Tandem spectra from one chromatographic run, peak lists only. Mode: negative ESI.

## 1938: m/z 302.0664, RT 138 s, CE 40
58.986 Th, 153
184.915 Th, 139
217.036 Th, 999
217.062 Th, 361

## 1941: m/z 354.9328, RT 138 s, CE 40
70.879 Th, 85
83.977 Th, 80
87.008 Th, 121
103.105 Th, 84
109.975 Th, 84
112.862 Th, 78
215.233 Th, 999
250.925 Th, 198
300.999 Th, 265
354.937 Th, 231

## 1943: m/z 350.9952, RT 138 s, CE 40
87.008 Th, 643
215.204 Th, 301
215.246 Th, 999
246.986 Th, 423
300.977 Th, 416
350.998 Th, 382

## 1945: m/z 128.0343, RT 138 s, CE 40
56.477 Th, 840
61.838 Th, 692
65.360 Th, 766
72.425 Th, 999
115.985 Th, 799
124.437 Th, 834

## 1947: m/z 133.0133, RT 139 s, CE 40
62.412 Th, 999
108.466 Th, 574
119.996 Th, 624
130.462 Th, 614

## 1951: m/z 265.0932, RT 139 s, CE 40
59.013 Th, 577
71.013 Th, 175
85.029 Th, 224
87.008 Th, 170
89.024 Th, 407
101.024 Th, 202
112.985 Th, 231
119.035 Th, 173
152.896 Th, 468
168.829 Th, 153
178.944 Th, 160
218.912 Th, 147
246.939 Th, 158
265.093 Th, 999

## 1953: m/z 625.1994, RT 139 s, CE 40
159.049 Th, 172
209.879 Th, 165
217.752 Th, 370
217.778 Th, 999
300.983 Th, 366
311.726 Th, 158
434.485 Th, 185
472.092 Th, 177

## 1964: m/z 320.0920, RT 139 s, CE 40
128.035 Th, 177
157.063 Th, 260
217.970 Th, 999
300.994 Th, 220
320.096 Th, 289

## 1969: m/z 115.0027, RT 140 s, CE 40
50.628 Th, 572
61.252 Th, 514
62.358 Th, 999
66.053 Th, 571
72.784 Th, 575
77.666 Th, 620
89.518 Th, 616

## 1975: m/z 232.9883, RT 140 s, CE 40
96.960 Th, 82
96.969 Th, 147
129.866 Th, 68
145.008 Th, 905
161.003 Th, 98
164.928 Th, 113
164.958 Th, 103
188.945 Th, 113
188.999 Th, 690
204.778 Th, 72
214.916 Th, 191
215.879 Th, 241
215.905 Th, 450
232.988 Th, 999

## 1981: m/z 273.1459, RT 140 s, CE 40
59.938 Th, 230
87.008 Th, 272
136.986 Th, 999
142.992 Th, 282
163.986 Th, 240
170.991 Th, 305
204.974 Th, 575

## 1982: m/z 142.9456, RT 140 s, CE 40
54.021 Th, 613
57.431 Th, 677
62.391 Th, 999
87.513 Th, 628
90.124 Th, 556
101.428 Th, 699
139.117 Th, 761

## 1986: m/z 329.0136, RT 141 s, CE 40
87.008 Th, 358
88.067 Th, 261
111.009 Th, 436
167.035 Th, 378
191.022 Th, 999
191.862 Th, 322
300.974 Th, 903

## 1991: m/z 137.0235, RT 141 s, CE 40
53.325 Th, 665
56.113 Th, 669
57.145 Th, 679
62.368 Th, 999
66.601 Th, 676
99.749 Th, 742
122.362 Th, 745

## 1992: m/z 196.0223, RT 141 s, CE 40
108.045 Th, 23
128.034 Th, 999
152.035 Th, 23
160.843 Th, 40
168.017 Th, 26
196.026 Th, 29

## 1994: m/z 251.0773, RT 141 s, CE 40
59.013 Th, 460
89.024 Th, 622
97.031 Th, 322
111.009 Th, 724
113.024 Th, 359
115.004 Th, 999
118.032 Th, 304
121.027 Th, 399
182.994 Th, 582
183.028 Th, 811
191.022 Th, 741
194.927 Th, 350
215.923 Th, 321

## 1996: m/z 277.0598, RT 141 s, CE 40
108.869 Th, 131
138.966 Th, 122
217.960 Th, 999
237.292 Th, 198
249.074 Th, 140
254.187 Th, 136

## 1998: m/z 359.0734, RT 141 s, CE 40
72.058 Th, 294
83.088 Th, 281
92.010 Th, 294
115.003 Th, 553
154.029 Th, 336
215.110 Th, 424
215.150 Th, 999
300.991 Th, 571

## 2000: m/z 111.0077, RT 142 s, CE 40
54.496 Th, 724
59.370 Th, 712
61.019 Th, 723
62.379 Th, 999
94.171 Th, 690
107.899 Th, 858

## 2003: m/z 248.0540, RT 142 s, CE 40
53.895 Th, 82
96.959 Th, 796
119.050 Th, 161
128.036 Th, 250
163.040 Th, 198
180.066 Th, 999
201.959 Th, 106
202.051 Th, 151
248.057 Th, 141

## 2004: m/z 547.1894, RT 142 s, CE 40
151.062 Th, 273
158.917 Th, 149
214.974 Th, 857
215.000 Th, 999
300.991 Th, 568
315.995 Th, 170
449.726 Th, 157
529.650 Th, 157
547.196 Th, 412

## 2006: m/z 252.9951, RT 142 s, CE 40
71.013 Th, 383
96.960 Th, 262
114.951 Th, 405
115.004 Th, 999
139.002 Th, 275
152.919 Th, 398
164.968 Th, 477
166.947 Th, 486
208.959 Th, 489
252.997 Th, 354

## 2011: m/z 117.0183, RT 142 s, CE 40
55.078 Th, 790
67.155 Th, 999
110.543 Th, 999

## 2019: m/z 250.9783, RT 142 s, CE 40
59.013 Th, 601
71.013 Th, 351
89.024 Th, 500
111.008 Th, 575
115.004 Th, 999
121.027 Th, 378
137.024 Th, 415
183.029 Th, 662
191.021 Th, 568
222.925 Th, 346

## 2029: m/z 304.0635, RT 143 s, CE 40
51.694 Th, 114
57.221 Th, 118
62.381 Th, 163
80.300 Th, 119
85.984 Th, 116
217.201 Th, 999
300.994 Th, 269

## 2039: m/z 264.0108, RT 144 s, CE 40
128.034 Th, 460
174.016 Th, 220
181.840 Th, 115
196.024 Th, 211
215.943 Th, 999
215.969 Th, 127
251.026 Th, 136

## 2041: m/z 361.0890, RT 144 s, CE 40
50.934 Th, 222
54.001 Th, 193
61.915 Th, 179
117.019 Th, 512
164.177 Th, 193
217.110 Th, 584
217.136 Th, 999
226.840 Th, 194
237.129 Th, 228
241.832 Th, 257
300.970 Th, 333
301.006 Th, 225
302.892 Th, 205

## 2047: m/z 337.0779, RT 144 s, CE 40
148.904 Th, 164
174.018 Th, 265
301.001 Th, 944
318.870 Th, 200
337.078 Th, 999

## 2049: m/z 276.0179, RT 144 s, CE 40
78.900 Th, 124
154.067 Th, 122
185.985 Th, 142
186.022 Th, 661
204.205 Th, 159
216.937 Th, 999
216.964 Th, 224
230.014 Th, 212
248.026 Th, 388

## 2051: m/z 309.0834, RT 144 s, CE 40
71.049 Th, 271
146.083 Th, 822
217.121 Th, 280
220.136 Th, 999
300.990 Th, 403

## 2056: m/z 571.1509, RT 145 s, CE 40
77.072 Th, 713
136.062 Th, 777
149.998 Th, 783
194.069 Th, 782
203.180 Th, 766
300.985 Th, 999
302.330 Th, 868
431.371 Th, 833
522.639 Th, 864

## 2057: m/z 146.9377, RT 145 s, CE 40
58.792 Th, 832
62.383 Th, 999
67.732 Th, 738
70.973 Th, 645
112.576 Th, 742

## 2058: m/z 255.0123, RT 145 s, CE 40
73.029 Th, 239
117.018 Th, 999
158.952 Th, 160
170.988 Th, 274
186.858 Th, 139
186.932 Th, 380
208.936 Th, 163
208.972 Th, 162

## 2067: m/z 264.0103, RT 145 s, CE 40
128.027 Th, 295
128.036 Th, 999
186.830 Th, 251
237.033 Th, 280

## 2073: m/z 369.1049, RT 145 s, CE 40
68.014 Th, 178
100.880 Th, 219
130.842 Th, 220
212.816 Th, 186
276.772 Th, 191
300.982 Th, 999

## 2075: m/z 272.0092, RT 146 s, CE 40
112.986 Th, 268
128.035 Th, 341
204.089 Th, 389
226.006 Th, 999
243.864 Th, 304

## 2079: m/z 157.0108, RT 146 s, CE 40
68.997 Th, 30
69.034 Th, 47
88.988 Th, 47
89.023 Th, 999
93.015 Th, 33
96.960 Th, 116
96.970 Th, 55
97.004 Th, 125
113.061 Th, 30
114.031 Th, 99
127.004 Th, 63
128.901 Th, 35

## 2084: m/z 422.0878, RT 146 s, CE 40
78.101 Th, 119
198.062 Th, 152
215.053 Th, 999
215.079 Th, 616
300.986 Th, 467
301.021 Th, 153
306.082 Th, 173

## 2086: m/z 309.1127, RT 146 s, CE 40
59.013 Th, 380
114.893 Th, 149
131.047 Th, 143
146.083 Th, 625
176.106 Th, 162
215.922 Th, 357
215.975 Th, 203
283.927 Th, 191
301.001 Th, 170
309.117 Th, 999

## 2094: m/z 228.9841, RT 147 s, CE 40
50.908 Th, 39
93.980 Th, 38
96.998 Th, 47
115.004 Th, 67
117.019 Th, 62
129.004 Th, 75
138.965 Th, 156
154.961 Th, 74
157.000 Th, 109
161.046 Th, 159
166.960 Th, 42
168.807 Th, 44
180.995 Th, 45
182.954 Th, 394
182.980 Th, 127
197.944 Th, 39
208.970 Th, 52
210.955 Th, 999
212.934 Th, 239

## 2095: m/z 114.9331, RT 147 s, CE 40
62.396 Th, 999
67.582 Th, 689
90.290 Th, 639
91.367 Th, 557

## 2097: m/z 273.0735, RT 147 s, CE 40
71.013 Th, 143
126.920 Th, 90
136.985 Th, 999
170.988 Th, 113
180.930 Th, 91
204.974 Th, 456
227.070 Th, 129

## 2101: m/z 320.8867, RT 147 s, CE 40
102.948 Th, 137
126.869 Th, 149
128.035 Th, 167
146.960 Th, 672
157.062 Th, 240
174.955 Th, 981
184.993 Th, 129
217.774 Th, 999
244.040 Th, 140
300.985 Th, 394

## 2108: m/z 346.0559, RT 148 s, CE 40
78.958 Th, 999
91.873 Th, 92
96.969 Th, 244
134.048 Th, 289
139.838 Th, 105
148.939 Th, 114
159.162 Th, 101
219.808 Th, 174
219.834 Th, 330
301.003 Th, 140
346.057 Th, 595

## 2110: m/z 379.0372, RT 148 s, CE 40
60.007 Th, 86
63.056 Th, 81
119.952 Th, 92
174.958 Th, 249
214.785 Th, 999
214.811 Th, 207
243.064 Th, 137
300.996 Th, 341
311.055 Th, 133
312.985 Th, 107
333.035 Th, 182
341.113 Th, 163

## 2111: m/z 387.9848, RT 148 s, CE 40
89.024 Th, 168
215.872 Th, 999
301.007 Th, 244
342.119 Th, 415

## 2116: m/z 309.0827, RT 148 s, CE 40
59.013 Th, 603
71.013 Th, 436
89.930 Th, 260
146.083 Th, 999
205.189 Th, 310
215.884 Th, 305
215.936 Th, 680
223.904 Th, 311
300.992 Th, 440
309.083 Th, 682

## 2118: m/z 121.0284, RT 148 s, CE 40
50.429 Th, 72
62.352 Th, 113
73.507 Th, 66
74.324 Th, 83
86.501 Th, 88
121.028 Th, 999

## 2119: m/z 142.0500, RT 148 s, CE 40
62.407 Th, 999
66.275 Th, 479
98.946 Th, 469

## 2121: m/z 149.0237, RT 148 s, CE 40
53.917 Th, 880
70.051 Th, 874
78.047 Th, 961
111.126 Th, 999

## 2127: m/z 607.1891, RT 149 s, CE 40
54.978 Th, 379
72.539 Th, 438
87.183 Th, 523
200.343 Th, 387
221.609 Th, 952
221.632 Th, 999
301.002 Th, 557
533.010 Th, 442

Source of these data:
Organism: Triticum aestivum
MS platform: Thermo Q Exactive HF-X Orbitrap
Extract: 80% methanol
Strain: Zhengmai 7698
Material: grain
Method: negative polarity, C18
Sample: chromatography: Reversed phase; Thermo Hypersil GOLD C18 (100 x 2.1mm, 1.9um); sample source: wheat grains
Title: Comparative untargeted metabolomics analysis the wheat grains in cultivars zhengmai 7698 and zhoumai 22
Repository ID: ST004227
